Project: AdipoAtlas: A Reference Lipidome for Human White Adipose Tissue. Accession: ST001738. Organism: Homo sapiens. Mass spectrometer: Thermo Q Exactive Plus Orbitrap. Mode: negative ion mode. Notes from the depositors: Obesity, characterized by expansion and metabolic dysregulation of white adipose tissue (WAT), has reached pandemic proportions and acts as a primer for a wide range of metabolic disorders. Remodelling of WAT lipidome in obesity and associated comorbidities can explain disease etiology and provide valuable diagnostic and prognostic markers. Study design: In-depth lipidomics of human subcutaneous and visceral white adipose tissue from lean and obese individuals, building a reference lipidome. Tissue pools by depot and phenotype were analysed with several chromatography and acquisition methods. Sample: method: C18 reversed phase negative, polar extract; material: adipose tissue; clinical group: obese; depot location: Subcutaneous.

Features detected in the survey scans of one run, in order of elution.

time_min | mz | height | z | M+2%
19.74 | 582.881 | 2.3e5 | - | -
19.74 | 100.905 | 2.0e5 | - | -
19.75 | 374.906 | 1.7e5 | 1 | -
19.75 | 458.879 | 6.4e4 | - | -
19.75 | 614.546 | 5.0e4 | - | -
19.75 | 786.843 | 4.5e4 | - | -
19.75 | 112.987 | 4.4e4 | - | -
19.75 | 512.878 | 4.2e4 | - | -
19.76 | 510.881 | 1.1e5 | - | -
19.76 | 430.928 | 1.1e5 | - | -
19.76 | 624.585 | 1.0e5 | - | -
19.76 | 102.902 | 1.0e5 | - | -
19.76 | 379.922 | 5.6e4 | 1 | -
19.76 | 232.764 | 4.3e4 | - | -
19.76 | 588.898 | 2.5e5 | 1 | -
19.76 | 436.877 | 7.3e4 | - | -
19.76 | 566.903 | 6.2e4 | - | -
19.76 | 248.900 | 4.3e4 | - | -
19.77 | 514.893 | 3.5e5 | - | -
19.77 | 650.868 | 1.3e5 | 1 | -
19.77 | 718.855 | 7.3e4 | - | -
19.77 | 498.916 | 7.1e4 | 1 | -
19.77 | 646.856 | 4.8e4 | - | -
19.77 | 447.909 | 4.8e4 | - | -
19.77 | 492.899 | 4.7e4 | - | -
19.77 | 119.947 | 4.0e4 | - | -
19.78 | 442.894 | 1.6e5 | - | -
19.78 | 368.889 | 1.1e5 | - | -
19.78 | 578.869 | 8.2e4 | - | -
19.78 | 468.896 | 8.2e4 | - | -
19.78 | 576.864 | 7.1e4 | - | -
19.78 | 333.938 | 6.6e4 | - | -
19.78 | 724.872 | 6.3e4 | - | -
19.78 | 146.966 | 4.7e4 | - | -
19.78 | 424.911 | 4.6e4 | - | -
19.78 | 526.866 | 4.6e4 | - | -
19.78 | 384.875 | 4.3e4 | - | -
19.79 | 504.864 | 7.1e4 | - | -
19.79 | 376.903 | 5.7e4 | - | -
19.79 | 572.851 | 5.1e4 | - | -
